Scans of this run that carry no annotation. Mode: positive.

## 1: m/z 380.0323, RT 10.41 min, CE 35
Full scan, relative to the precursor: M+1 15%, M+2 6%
mz: 311.9335
Rel. Int.: 100

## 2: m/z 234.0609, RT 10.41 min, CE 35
mz: 216.2012; 190.0721; 188.1108; 206.0604; 163.0710; 225.2337; 198.1413; 193.0068; 176.1944; 156.0339; 192.1224; 191.0828; 169.0638; 217.1781
Rel. Int.: 100; 25; 23; 22; 19; 14; 12; 12; 9; 8; 8; 7; 6; 6

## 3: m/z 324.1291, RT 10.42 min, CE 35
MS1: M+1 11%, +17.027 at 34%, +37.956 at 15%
mz: 268.1824; 212.1627
Rel. Int.: 100; 3

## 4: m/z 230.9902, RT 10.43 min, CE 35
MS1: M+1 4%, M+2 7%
mz: 132.0616; 184.1310; 212.8219; 214.0760; 144.0541; 130.9877; 195.1014; 163.1055; 171.2037; 127.1580; 172.1749; 70.8874; 137.1307; 125.0344
Rel. Int.: 100; 79; 78; 44; 41; 29; 19; 18; 15; 9; 8; 8; 8; 7

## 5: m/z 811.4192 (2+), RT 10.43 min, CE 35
mz: 736.7717; 680.1890; 737.4671; 788.5100; 680.9695; 1165.5673; 722.7260; 666.2565; 1222.4957; 793.8655; 1066.5135; 1164.5123; 728.2113; 1166.5637
Rel. Int.: 100; 37; 37; 24; 21; 18; 15; 14; 10; 10; 9; 7; 6; 6

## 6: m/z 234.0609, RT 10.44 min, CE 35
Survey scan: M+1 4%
mz: 216.1732; 163.0687; 192.9989; 215.1050; 206.0343; 188.2171; 174.2162; 225.2619; 138.1305; 189.9909; 192.1003; 198.1581; 171.9729; 191.1468
Rel. Int.: 100; 43; 39; 23; 20; 19; 19; 18; 17; 15; 13; 13; 11; 9

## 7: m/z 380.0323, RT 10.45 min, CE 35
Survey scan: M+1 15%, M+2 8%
mz: 311.9716
Rel. Int.: 100

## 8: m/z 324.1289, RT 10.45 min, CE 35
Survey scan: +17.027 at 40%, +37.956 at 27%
mz: 268.1432; 212.1882
Rel. Int.: 100; 3

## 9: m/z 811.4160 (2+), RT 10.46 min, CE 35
mz: 736.7576; 680.2473; 737.4982; 1165.5762; 788.3268; 681.0021; 666.2062; 722.7551; 1164.5209; 793.5748; 1066.4978; 723.5486; 788.9686; 1222.5735
Rel. Int.: 100; 50; 31; 22; 16; 16; 13; 12; 10; 9; 9; 7; 6; 6

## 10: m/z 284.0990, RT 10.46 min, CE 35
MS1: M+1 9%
mz: 152.0703
Rel. Int.: 100

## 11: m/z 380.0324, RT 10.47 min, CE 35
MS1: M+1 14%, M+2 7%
mz: 311.9528
Rel. Int.: 100

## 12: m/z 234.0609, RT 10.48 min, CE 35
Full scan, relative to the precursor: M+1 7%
mz: 215.9336; 205.9083; 192.9921; 189.9904; 217.0331; 225.2172; 191.9201; 198.2541; 188.1514; 168.2068; 202.1831; 171.8941; 211.1283; 180.0397
Rel. Int.: 100; 35; 25; 23; 20; 19; 14; 13; 10; 8; 6; 6; 6; 6

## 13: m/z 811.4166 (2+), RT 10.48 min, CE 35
mz: 737.0208; 680.3232; 1165.5103; 788.3275; 722.8671; 666.2880; 793.7443; 1066.4827; 1166.5880; 1164.5007; 789.0485; 728.0842; 1222.5618; 1221.6940
Rel. Int.: 100; 39; 15; 11; 10; 9; 8; 7; 6; 6; 5; 5; 4; 4

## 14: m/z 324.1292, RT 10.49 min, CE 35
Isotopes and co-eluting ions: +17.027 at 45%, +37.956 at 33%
mz: 268.1977; 212.1415
Rel. Int.: 100; 4

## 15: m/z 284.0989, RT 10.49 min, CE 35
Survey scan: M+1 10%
mz: 152.1098
Rel. Int.: 100

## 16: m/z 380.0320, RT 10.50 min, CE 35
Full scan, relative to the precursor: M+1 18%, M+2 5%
mz: 311.9439
Rel. Int.: 100

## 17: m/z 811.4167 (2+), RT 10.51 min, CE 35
mz: 736.7630; 680.2801; 737.4565; 1165.5128; 788.5388; 680.9576; 666.2381; 793.7230; 722.8464; 728.0961; 1066.4309; 1222.6060; 1164.5146; 1166.5255
Rel. Int.: 100; 58; 33; 25; 20; 19; 14; 14; 13; 9; 9; 8; 8; 7

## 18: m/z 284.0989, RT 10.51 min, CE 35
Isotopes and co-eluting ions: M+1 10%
mz: 152.1007
Rel. Int.: 100

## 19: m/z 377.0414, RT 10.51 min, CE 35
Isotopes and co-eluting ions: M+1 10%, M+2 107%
mz: 308.9728; 307.9899
Rel. Int.: 100; 30

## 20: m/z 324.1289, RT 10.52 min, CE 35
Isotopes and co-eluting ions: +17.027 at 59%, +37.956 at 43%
mz: 268.1657
Rel. Int.: 100

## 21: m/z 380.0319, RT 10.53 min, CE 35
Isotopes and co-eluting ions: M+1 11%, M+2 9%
mz: 311.9439
Rel. Int.: 100

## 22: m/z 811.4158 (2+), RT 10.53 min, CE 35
mz: 737.0291; 680.5729; 1165.5356; 788.3047; 679.9646; 666.1926; 723.0437; 736.3401; 793.6469; 1222.5378; 1066.5308; 728.1457; 1166.4761; 1164.4937
Rel. Int.: 100; 41; 17; 16; 15; 14; 12; 10; 9; 8; 6; 6; 5; 5

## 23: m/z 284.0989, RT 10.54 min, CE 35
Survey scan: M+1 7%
mz: 152.0590
Rel. Int.: 100

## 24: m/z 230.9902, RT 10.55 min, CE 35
mz: 132.1767; 184.9462; 212.9394; 142.0509; 203.2057; 143.0420; 187.0234; 195.1986; 159.1606; 144.0609; 190.0747; 173.1581; 139.1758; 161.0572
Rel. Int.: 100; 63; 61; 35; 34; 32; 30; 23; 18; 13; 9; 7; 6; 5

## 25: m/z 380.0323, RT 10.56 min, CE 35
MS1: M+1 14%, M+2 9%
mz: 311.9452
Rel. Int.: 100

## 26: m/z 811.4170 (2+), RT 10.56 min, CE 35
mz: 736.9312; 680.2251; 788.5728; 1165.4901; 681.0316; 722.8397; 666.2342; 1222.4869; 1164.4869; 794.0504; 1166.4988; 728.0298; 723.5885; 1066.5603
Rel. Int.: 100; 36; 18; 17; 12; 11; 9; 7; 6; 6; 5; 5; 5; 4

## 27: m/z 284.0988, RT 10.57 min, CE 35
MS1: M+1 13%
mz: 152.1057
Rel. Int.: 100

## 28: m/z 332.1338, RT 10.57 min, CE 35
mz: 314.1310; 170.1047; 152.0588
Rel. Int.: 100; 8; 6

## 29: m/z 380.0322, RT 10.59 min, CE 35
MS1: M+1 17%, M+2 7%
mz: 311.9313
Rel. Int.: 100

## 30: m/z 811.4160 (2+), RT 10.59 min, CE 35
mz: 736.9493; 680.7364; 679.9827; 788.5160; 1165.5323; 666.2383; 722.7610; 793.6161; 1222.5006; 1164.4996; 1066.4744; 737.9354; 1065.4121; 1166.5272
Rel. Int.: 100; 36; 18; 17; 14; 11; 10; 8; 6; 6; 5; 5; 4; 3

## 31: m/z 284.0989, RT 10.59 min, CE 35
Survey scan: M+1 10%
mz: 152.0453
Rel. Int.: 100

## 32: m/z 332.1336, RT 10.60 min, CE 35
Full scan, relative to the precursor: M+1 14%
mz: 314.1693; 170.1907; 152.1561
Rel. Int.: 100; 8; 7

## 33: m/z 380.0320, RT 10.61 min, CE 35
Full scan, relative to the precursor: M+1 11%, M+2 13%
mz: 311.9305
Rel. Int.: 100

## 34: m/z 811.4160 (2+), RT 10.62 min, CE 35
mz: 737.0398; 680.2505; 1165.5002; 680.9717; 788.3027; 736.3781; 666.1868; 722.8314; 793.9740; 789.0939; 1222.5911; 1066.6038; 1164.4880; 1166.5316
Rel. Int.: 100; 42; 17; 16; 14; 14; 12; 11; 9; 9; 8; 8; 7; 6

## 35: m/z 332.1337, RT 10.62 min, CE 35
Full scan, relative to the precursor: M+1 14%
mz: 314.1647; 170.1185; 152.0717
Rel. Int.: 100; 8; 7

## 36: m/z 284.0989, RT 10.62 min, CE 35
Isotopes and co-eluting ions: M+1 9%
mz: 152.0359
Rel. Int.: 100

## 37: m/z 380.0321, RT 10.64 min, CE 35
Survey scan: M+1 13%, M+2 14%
mz: 311.9319
Rel. Int.: 100

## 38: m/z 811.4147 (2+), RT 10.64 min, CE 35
mz: 736.7642; 680.2619; 737.5031; 1165.5667; 680.9886; 788.4070; 666.2411; 793.6847; 723.0646; 1222.5371; 1164.5048; 728.1213; 1066.5110; 1166.6772
Rel. Int.: 100; 52; 41; 20; 20; 18; 16; 13; 12; 11; 10; 8; 8; 8

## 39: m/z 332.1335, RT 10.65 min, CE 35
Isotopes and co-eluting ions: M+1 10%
mz: 314.1401; 170.1149; 152.1668
Rel. Int.: 100; 8; 7

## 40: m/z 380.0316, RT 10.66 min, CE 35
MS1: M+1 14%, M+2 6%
mz: 311.9147
Rel. Int.: 100

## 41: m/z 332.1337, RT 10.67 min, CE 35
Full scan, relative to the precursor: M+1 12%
mz: 314.1407; 170.0991; 152.0661
Rel. Int.: 100; 7; 7

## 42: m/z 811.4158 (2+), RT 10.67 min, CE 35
mz: 736.7702; 680.2383; 737.4804; 788.4793; 681.0051; 1165.5334; 666.2911; 722.8433; 1164.6294; 793.3802; 1066.4503; 794.1130; 1166.5438; 666.9521
Rel. Int.: 100; 52; 34; 27; 17; 15; 11; 11; 9; 7; 7; 7; 6; 6

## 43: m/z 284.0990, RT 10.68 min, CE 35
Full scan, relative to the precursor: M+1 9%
mz: 152.1119
Rel. Int.: 100

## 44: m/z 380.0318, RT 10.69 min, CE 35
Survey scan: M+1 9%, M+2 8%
mz: 311.9021
Rel. Int.: 100

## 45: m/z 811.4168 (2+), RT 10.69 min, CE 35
mz: 736.9185; 680.4071; 788.3812; 1165.5234; 666.1869; 722.7907; 1164.5992; 793.6591; 1222.6133; 1066.5315; 728.1943; 789.0934; 723.6536; 1166.4387
Rel. Int.: 100; 49; 17; 14; 11; 8; 7; 7; 6; 6; 5; 5; 5; 4

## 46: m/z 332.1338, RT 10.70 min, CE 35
mz: 314.1275; 170.1153; 152.0869
Rel. Int.: 100; 8; 7

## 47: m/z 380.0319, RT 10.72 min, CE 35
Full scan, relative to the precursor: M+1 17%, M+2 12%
mz: 311.9430
Rel. Int.: 100

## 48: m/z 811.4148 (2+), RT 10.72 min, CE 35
mz: 736.8198; 680.1837; 737.5575; 788.4633; 680.9570; 1165.5791; 722.7587; 666.2505; 793.6022; 1222.5347; 1066.4734; 1166.5352; 1164.7947; 1065.4320
Rel. Int.: 100; 41; 27; 24; 18; 13; 13; 12; 11; 9; 8; 7; 7; 5

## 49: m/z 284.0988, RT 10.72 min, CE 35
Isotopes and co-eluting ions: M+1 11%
mz: 152.0673
Rel. Int.: 100

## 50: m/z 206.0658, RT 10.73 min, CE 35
mz: 188.0520; 160.0628; 102.1956
Rel. Int.: 100; 12; 6

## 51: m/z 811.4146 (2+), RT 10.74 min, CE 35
mz: 736.9313; 680.5555; 788.4716; 666.3744; 1165.5543; 679.9402; 722.9885; 1222.5272; 793.6994; 1164.5303; 1066.4333; 737.8996; 1166.4855; 727.9826
Rel. Int.: 100; 34; 24; 17; 16; 15; 14; 8; 7; 7; 6; 6; 5; 4

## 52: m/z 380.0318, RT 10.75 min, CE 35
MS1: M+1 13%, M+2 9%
mz: 311.9080
Rel. Int.: 100

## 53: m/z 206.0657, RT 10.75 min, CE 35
mz: 188.0542; 160.1080; 102.1358
Rel. Int.: 100; 12; 7

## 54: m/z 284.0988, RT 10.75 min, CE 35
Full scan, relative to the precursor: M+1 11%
mz: 152.0554
Rel. Int.: 100

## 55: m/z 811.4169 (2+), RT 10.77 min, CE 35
mz: 736.7724; 680.2119; 737.4515; 788.5137; 680.9603; 1165.5833; 666.1710; 722.7807; 1164.6420; 1222.4773; 793.8973; 1066.4431; 728.0461; 1166.5480
Rel. Int.: 100; 46; 33; 26; 21; 18; 13; 12; 8; 7; 7; 6; 6; 5

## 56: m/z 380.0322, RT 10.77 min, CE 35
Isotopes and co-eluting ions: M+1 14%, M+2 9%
mz: 311.9191
Rel. Int.: 100

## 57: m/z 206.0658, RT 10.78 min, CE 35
mz: 188.0737; 160.0447; 102.0548
Rel. Int.: 100; 12; 6

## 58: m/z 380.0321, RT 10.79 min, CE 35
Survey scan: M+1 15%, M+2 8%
mz: 311.9165
Rel. Int.: 100

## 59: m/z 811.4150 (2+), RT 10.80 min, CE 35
mz: 736.9421; 680.3956; 666.3665; 1165.5264; 788.2571; 722.7715; 1164.6176; 793.6415; 1222.4814; 788.9933; 1166.4934; 1066.4473; 723.6281; 728.5184
Rel. Int.: 100; 55; 15; 14; 12; 10; 10; 8; 7; 7; 5; 5; 5; 4

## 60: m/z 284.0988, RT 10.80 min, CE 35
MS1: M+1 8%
mz: 152.0565
Rel. Int.: 100

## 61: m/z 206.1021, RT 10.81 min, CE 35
mz: 188.0546; 160.1282; 102.1783
Rel. Int.: 100; 12; 6

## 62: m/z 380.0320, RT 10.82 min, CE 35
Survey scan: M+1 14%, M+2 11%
mz: 311.9011
Rel. Int.: 100

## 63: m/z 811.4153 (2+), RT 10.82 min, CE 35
mz: 736.9380; 680.4020; 788.3026; 1165.5361; 666.1837; 793.6080; 722.7658; 789.0856; 1066.4818; 1164.6389; 1222.4879; 728.1442; 723.4666; 1065.3888
Rel. Int.: 100; 48; 13; 11; 9; 9; 8; 7; 7; 7; 6; 6; 4; 4

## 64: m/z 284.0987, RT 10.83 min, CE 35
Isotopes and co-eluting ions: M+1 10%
mz: 152.0502
Rel. Int.: 100

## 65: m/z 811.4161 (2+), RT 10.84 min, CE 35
mz: 736.7791; 680.2044; 737.4700; 788.5130; 1165.5685; 680.9647; 666.1440; 722.7896; 1164.6495; 1222.6595; 793.6876; 1066.4375; 802.0979; 1166.4979
Rel. Int.: 100; 53; 35; 24; 19; 15; 14; 11; 10; 8; 7; 7; 5; 5

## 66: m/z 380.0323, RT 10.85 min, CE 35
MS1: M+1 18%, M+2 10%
mz: 311.8887
Rel. Int.: 100

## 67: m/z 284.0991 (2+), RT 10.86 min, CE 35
mz: 152.0710
Rel. Int.: 100

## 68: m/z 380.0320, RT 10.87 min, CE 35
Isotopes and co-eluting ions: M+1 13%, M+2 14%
mz: 311.9106
Rel. Int.: 100

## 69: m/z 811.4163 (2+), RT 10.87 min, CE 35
mz: 736.9405; 680.5865; 788.5165; 679.9797; 1165.5189; 722.9215; 666.2321; 1222.5730; 1066.4838; 1164.4862; 1166.4567; 737.9134; 793.3349; 794.0528
Rel. Int.: 100; 30; 19; 16; 13; 11; 10; 7; 6; 6; 5; 5; 4; 4

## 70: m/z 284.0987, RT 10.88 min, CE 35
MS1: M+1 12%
mz: 152.0167
Rel. Int.: 100

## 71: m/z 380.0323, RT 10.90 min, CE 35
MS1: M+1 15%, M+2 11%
mz: 311.8857
Rel. Int.: 100

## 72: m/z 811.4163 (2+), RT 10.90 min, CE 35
mz: 736.7709; 680.2242; 737.4820; 788.6015; 1165.4905; 666.4785; 681.0270; 722.8073; 793.7688; 1164.5273; 1222.4622; 1066.5507; 723.4576; 728.1221
Rel. Int.: 100; 49; 41; 26; 21; 19; 17; 15; 13; 11; 9; 8; 7; 7

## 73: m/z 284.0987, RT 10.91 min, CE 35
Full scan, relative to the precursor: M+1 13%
mz: 152.0497
Rel. Int.: 100

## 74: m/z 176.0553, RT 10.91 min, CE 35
mz: 158.0185; 130.0972
Rel. Int.: 100; 14

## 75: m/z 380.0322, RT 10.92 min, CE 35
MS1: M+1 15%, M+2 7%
mz: 311.9703
Rel. Int.: 100

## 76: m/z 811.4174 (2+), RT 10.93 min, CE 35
mz: 737.0844; 680.2330; 788.5129; 736.4344; 1165.5316; 722.7537; 680.9459; 793.5513; 1164.6904; 666.2313; 1066.5093; 1222.4995; 728.1718; 723.5126
Rel. Int.: 100; 42; 25; 19; 15; 15; 12; 9; 8; 8; 7; 7; 6; 6

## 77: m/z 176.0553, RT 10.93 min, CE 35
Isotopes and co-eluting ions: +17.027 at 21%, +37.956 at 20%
mz: 158.0202; 130.0588
Rel. Int.: 100; 15

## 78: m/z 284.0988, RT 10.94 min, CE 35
mz: 152.0314
Rel. Int.: 100

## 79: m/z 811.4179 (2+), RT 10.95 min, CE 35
mz: 737.1326; 680.4254; 736.5142; 788.5182; 1165.5515; 722.8333; 666.1476; 1222.5959; 1164.5256; 728.0561; 793.9347; 1066.5090; 995.4205; 1166.4971
Rel. Int.: 100; 57; 36; 22; 18; 14; 11; 8; 8; 7; 6; 6; 5; 5

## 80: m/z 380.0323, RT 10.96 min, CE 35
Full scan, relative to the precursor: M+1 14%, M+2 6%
mz: 311.9433
Rel. Int.: 100

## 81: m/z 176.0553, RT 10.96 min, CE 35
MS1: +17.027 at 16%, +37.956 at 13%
mz: 158.0123; 130.0862
Rel. Int.: 100; 14

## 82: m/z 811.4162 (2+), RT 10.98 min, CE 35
mz: 736.7697; 680.1913; 737.4690; 788.5013; 680.9025; 1165.4752; 722.7692; 666.2170; 1222.4301; 1164.4465; 1166.5328; 666.9789; 794.0349; 1066.4612
Rel. Int.: 100; 44; 33; 25; 17; 13; 12; 8; 8; 8; 7; 6; 6; 5

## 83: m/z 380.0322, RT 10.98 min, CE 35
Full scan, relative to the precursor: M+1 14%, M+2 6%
mz: 311.9575
Rel. Int.: 100

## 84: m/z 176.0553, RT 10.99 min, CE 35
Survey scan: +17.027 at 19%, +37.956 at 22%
mz: 158.0034; 130.0876
Rel. Int.: 100; 15

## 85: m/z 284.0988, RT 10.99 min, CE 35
mz: 152.0368
Rel. Int.: 100

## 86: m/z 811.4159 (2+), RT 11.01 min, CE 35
mz: 736.7642; 680.2739; 737.4778; 788.4921; 1165.5260; 680.9967; 722.8226; 666.2492; 1222.5001; 1066.4873; 794.0851; 1164.5121; 793.1909; 1166.4363
Rel. Int.: 100; 55; 36; 23; 22; 17; 16; 12; 9; 8; 8; 7; 6; 6

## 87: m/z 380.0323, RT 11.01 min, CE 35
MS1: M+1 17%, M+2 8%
mz: 311.9808
Rel. Int.: 100

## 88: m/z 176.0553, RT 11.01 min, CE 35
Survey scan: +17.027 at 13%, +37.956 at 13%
mz: 157.9849; 130.1141
Rel. Int.: 100; 15

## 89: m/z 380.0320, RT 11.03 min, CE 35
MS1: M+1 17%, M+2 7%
mz: 311.9142
Rel. Int.: 100

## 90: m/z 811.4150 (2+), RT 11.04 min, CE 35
mz: 736.9082; 680.5240; 788.4445; 1165.5402; 722.9069; 679.7785; 666.1337; 793.5158; 1222.5327; 1164.5326; 737.8868; 728.0604; 1066.4706; 1166.5833
Rel. Int.: 100; 44; 23; 15; 13; 9; 9; 9; 8; 7; 7; 7; 6; 4

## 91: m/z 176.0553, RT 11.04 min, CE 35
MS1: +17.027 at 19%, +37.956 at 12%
mz: 157.9943; 130.0404
Rel. Int.: 100; 14

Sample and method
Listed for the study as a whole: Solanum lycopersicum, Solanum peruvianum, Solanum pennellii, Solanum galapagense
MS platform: LTQ-FT (Thermo Fisher Scientific)
Sample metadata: cultivar: LA0716; organism: Solanum pennellii; tissue: fruit
Project: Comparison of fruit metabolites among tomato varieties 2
